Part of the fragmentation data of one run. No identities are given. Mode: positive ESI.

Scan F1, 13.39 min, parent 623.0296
* 125.9904;12.7
* 289.9419;16.9
* 331.9541;20.8
* 351.9602;17.8
* 353.9536;16.6
* 393.9717;39.9
* 413.9770;26.5
* 415.9733;18.2
* 455.9883;34.4
* 475.9915;26.8
* 477.9893;41.6
* 540.0084;78.2
* 558.0189;36.1
* 623.0331;100.0

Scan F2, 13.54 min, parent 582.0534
* 171.0280;1.2
* 199.0250;27.4
* 200.0292;2.5
* 201.0034;1.7
* 211.9961;11.4
* 213.0044;4.3
* 214.0107;4.0
* 227.0200;24.6
* 228.0234;2.5
* 229.0168;2.3
* 245.9838;10.0
* 261.0075;100.0
* 262.0105;12.4
* 263.0043;8.2
* 320.0431;1.6
* 322.0559;2.3
* 334.0558;1.4
* 582.0532;1.9

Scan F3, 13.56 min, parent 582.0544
* 199.0257;24.8
* 200.0270;2.6
* 211.9966;7.9
* 213.0033;4.5
* 214.0109;2.4
* 227.0204;24.7
* 228.0231;2.3
* 245.9844;8.9
* 261.0080;100.0
* 262.0109;12.8
* 263.0041;9.0
* 320.0398;1.9

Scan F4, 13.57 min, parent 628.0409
* 199.0249;30.2
* 211.9971;10.4
* 213.0042;4.9
* 214.0114;4.3
* 227.0203;31.2
* 230.9974;60.4
* 232.0007;7.9
* 232.9933;8.6
* 245.9839;10.0
* 258.9921;7.7
* 261.0080;100.0
* 262.0112;12.2
* 263.0042;10.2
* 321.0493;12.6
* 368.0446;57.8
* 369.0475;10.9
* 370.0426;8.3
* 628.0438;4.7

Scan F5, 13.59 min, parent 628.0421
* 199.0251;29.9
* 211.9965;10.4
* 213.0044;4.7
* 214.0115;3.5
* 227.0204;31.1
* 230.9971;57.3
* 232.0005;5.7
* 232.9936;4.6
* 245.9851;10.7
* 258.9921;8.2
* 261.0077;100.0
* 262.0110;10.8
* 263.0049;9.3
* 321.0496;12.2
* 368.0452;56.3
* 369.0478;9.2
* 370.0437;6.4
* 628.0432;4.9

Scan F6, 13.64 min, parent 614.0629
* 199.0252;23.4
* 211.9973;4.6
* 227.0200;23.7
* 245.9854;7.6
* 261.0080;100.0
* 262.0108;11.6
* 263.0056;7.8
* 354.0677;5.5
* 614.0646;4.0

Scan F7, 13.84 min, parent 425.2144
* 365.1971;4.7
* 425.2151;100.0

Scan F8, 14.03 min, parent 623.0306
* 125.9916;10.1
* 289.9449;20.2
* 331.9567;22.4
* 393.9712;27.0
* 413.9765;21.4
* 415.9778;18.4
* 455.9875;22.6
* 475.9945;30.2
* 477.9904;34.8
* 540.0065;83.7
* 558.0189;33.3
* 623.0340;100.0

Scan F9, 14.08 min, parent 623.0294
* 269.9355;13.0
* 289.9428;13.9
* 331.9514;27.2
* 351.9608;12.1
* 353.9539;12.9
* 393.9702;30.0
* 413.9782;32.3
* 415.9743;18.0
* 455.9894;25.8
* 475.9962;33.7
* 477.9894;41.9
* 540.0048;85.8
* 558.0174;28.2
* 623.0314;100.0

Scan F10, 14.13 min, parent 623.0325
* 287.9460;11.1
* 289.9438;17.4
* 291.9397;14.6
* 331.9552;25.3
* 353.9586;11.4
* 393.9738;39.2
* 413.9764;22.4
* 415.9748;23.0
* 455.9896;21.7
* 475.9921;23.9
* 477.9894;37.4
* 540.0053;76.8
* 541.0097;11.1
* 558.0172;22.4
* 623.0327;100.0

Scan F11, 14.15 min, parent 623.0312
* 125.9913;15.3
* 269.9386;15.6
* 331.9526;27.5
* 351.9614;19.8
* 393.9719;46.9
* 413.9769;46.0
* 415.9755;26.0
* 455.9894;34.2
* 475.9948;34.4
* 477.9926;54.2
* 540.0072;93.5
* 558.0193;32.2
* 623.0316;100.0

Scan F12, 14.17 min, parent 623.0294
* 125.9923;11.5
* 269.9388;11.6
* 289.9465;13.9
* 331.9557;25.8
* 393.9711;29.9
* 413.9785;24.3
* 415.9751;15.0
* 455.9895;23.8
* 475.9955;27.2
* 477.9911;37.1
* 540.0074;71.0
* 558.0193;29.1
* 623.0320;100.0

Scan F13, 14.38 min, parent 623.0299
* 289.9445;14.3
* 331.9544;30.5
* 351.9600;15.7
* 393.9712;38.6
* 413.9776;19.9
* 415.9731;26.9
* 455.9889;38.5
* 475.9917;30.4
* 477.9896;45.0
* 540.0073;73.6
* 558.0167;35.4
* 623.0314;100.0

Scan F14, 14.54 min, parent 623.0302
* 125.9916;14.2
* 289.9424;14.3
* 311.9474;15.1
* 331.9528;30.2
* 351.9598;13.5
* 393.9714;49.6
* 413.9760;26.2
* 415.9751;22.1
* 455.9834;22.8
* 475.9944;34.9
* 477.9897;43.4
* 540.0097;85.1
* 558.0206;32.2
* 623.0344;100.0

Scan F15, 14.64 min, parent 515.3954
* 85.1004;7.8
* 95.0847;5.7
* 109.1003;5.3
* 112.0274;26.1
* 131.0009;18.5
* 223.0492;26.0
* 231.1435;38.5
* 240.1497;4.6
* 295.1949;23.5
* 296.1982;4.9
* 313.2062;13.0
* 313.2721;5.3
* 331.2187;5.6
* 350.2580;100.0
* 350.7596;43.4
* 351.2599;12.8
* 387.2423;21.4
* 515.3951;38.6

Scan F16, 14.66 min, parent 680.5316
* 231.1432;9.2
* 313.2733;1.3
* 350.2581;48.9
* 350.7598;21.9
* 351.2611;6.1
* 351.7611;1.0
* 353.2660;100.0
* 354.2692;16.0
* 359.2643;1.1
* 387.2412;2.1
* 515.3949;20.5
* 515.8967;14.3
* 516.3986;5.0
* 516.9007;1.1

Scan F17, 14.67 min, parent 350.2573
* 81.0682;5.3
* 85.1004;7.3
* 95.0847;8.8
* 112.0275;26.9
* 112.9901;8.1
* 131.0016;68.3
* 149.0127;10.5
* 223.0495;12.1
* 231.1422;16.5
* 239.2377;10.2
* 295.1951;45.1
* 296.1980;6.9
* 313.2054;32.4
* 313.2749;19.8
* 314.2088;6.0
* 314.2774;6.4
* 331.2152;17.2
* 350.2582;100.0

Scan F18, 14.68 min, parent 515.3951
* 85.1005;6.5
* 95.0851;5.1
* 112.0279;27.9
* 131.0019;14.8
* 223.0496;24.1
* 231.1437;41.2
* 240.1496;5.9
* 295.1955;21.6
* 296.1992;3.8
* 313.2064;15.4
* 313.2739;4.3
* 331.2166;6.2
* 350.2579;100.0
* 350.7600;39.2
* 351.2607;12.2
* 387.2415;21.0
* 405.2540;4.7
* 515.3955;31.9

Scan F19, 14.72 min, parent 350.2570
* 71.0841;6.1
* 85.1003;9.1
* 95.0849;12.5
* 109.1015;5.4
* 112.0276;27.0
* 112.9911;10.6
* 131.0017;74.2
* 149.0127;13.5
* 223.0493;15.8
* 231.1432;11.9
* 239.2374;7.5
* 295.1954;49.0
* 296.1971;7.9
* 313.2055;36.9
* 313.2729;12.4
* 314.2092;7.5
* 331.2151;19.9
* 350.2576;100.0

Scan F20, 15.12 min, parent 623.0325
* 125.9907;14.5
* 289.9442;17.5
* 329.9586;13.0
* 331.9542;25.3
* 351.9594;19.9
* 393.9708;41.9
* 413.9784;17.8
* 415.9709;27.3
* 455.9897;20.5
* 475.9923;21.8
* 477.9912;40.6
* 540.0059;77.2
* 558.0175;23.3
* 623.0318;100.0

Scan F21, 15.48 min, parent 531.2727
* 119.0852;100.0
* 120.0886;8.6
* 133.0652;15.1
* 135.0782;4.3
* 531.2730;10.0

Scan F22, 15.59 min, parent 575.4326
* 307.1953;100.0
* 308.1985;18.9
* 325.2057;71.8
* 326.2089;12.2
* 343.2163;20.5
* 575.4360;15.3

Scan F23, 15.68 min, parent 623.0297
* 125.9920;13.7
* 269.9361;13.3
* 331.9541;24.5
* 351.9593;18.2
* 393.9683;41.4
* 413.9784;29.0
* 415.9724;30.0
* 455.9897;26.5
* 475.9927;29.5
* 477.9898;53.3
* 540.0056;90.6
* 558.0181;37.6
* 623.0322;100.0

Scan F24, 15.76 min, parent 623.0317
* 351.9617;27.0
* 393.9700;33.2
* 413.9800;23.9
* 415.9707;23.9
* 455.9861;29.7
* 475.9972;31.0
* 477.9893;46.8
* 540.0075;99.8
* 558.0167;32.7
* 623.0306;100.0

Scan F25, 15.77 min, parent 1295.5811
* 637.3060;12.0
* 638.3092;5.1
* 659.2869;100.0
* 659.7872;2.1
* 660.2913;34.9
* 661.2921;6.6
* 974.4290;2.0
* 974.9304;4.9
* 975.4487;3.8
* 977.4330;10.6
* 977.9352;10.9
* 978.4373;6.8
* 978.9399;2.1
* 1292.5785;6.1
* 1293.0793;14.3
* 1293.5850;15.7
* 1293.9081;2.5
* 1295.5845;41.2

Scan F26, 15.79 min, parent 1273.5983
* 581.2429;14.2
* 582.2467;4.0
* 637.3057;100.0
* 638.3090;32.9
* 639.3127;6.5
* 1273.6039;40.2

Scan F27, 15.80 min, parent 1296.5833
* 637.3057;8.6
* 638.3096;3.9
* 659.2874;100.0
* 659.7906;3.0
* 660.2914;35.8
* 661.2946;7.6
* 974.9475;3.3
* 977.4340;13.0
* 977.9357;13.4
* 978.4376;7.6
* 978.9401;3.5
* 1292.5759;3.1
* 1293.0795;7.7
* 1293.5901;9.1
* 1294.0955;6.9
* 1294.2478;3.0
* 1294.5883;6.2
* 1296.5878;38.8

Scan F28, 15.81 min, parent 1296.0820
* 637.3045;8.0
* 638.3092;3.7
* 659.2866;100.0
* 659.7878;3.6
* 660.2900;36.2
* 661.2920;7.1
* 974.9510;2.2
* 975.4575;2.5
* 975.9596;1.6
* 977.4346;14.8
* 977.9366;15.7
* 978.4377;9.6
* 978.9399;3.5
* 1292.5782;2.1
* 1293.0844;4.5
* 1293.5978;6.8
* 1294.0989;4.4
* 1296.0852;29.8

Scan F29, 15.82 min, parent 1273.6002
* 581.2427;16.0
* 582.2452;3.9
* 637.3044;100.0
* 638.3076;35.2
* 639.3094;6.8
* 1273.6018;54.1

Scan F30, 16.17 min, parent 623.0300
* 289.9456;20.6
* 331.9552;22.9
* 393.9706;31.3
* 413.9760;20.9
* 415.9759;16.4
* 455.9898;23.6
* 475.9944;31.9
* 477.9890;50.1
* 540.0071;63.7
* 558.0168;31.5
* 623.0312;100.0

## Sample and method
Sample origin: Burkholderia
Acquired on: impact
This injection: time: 24 h; medium: LB; extract: ethyl acetate; strain: Burkholderia cenocepacia J2315
Dataset: Burkholderia trimethoprim LB
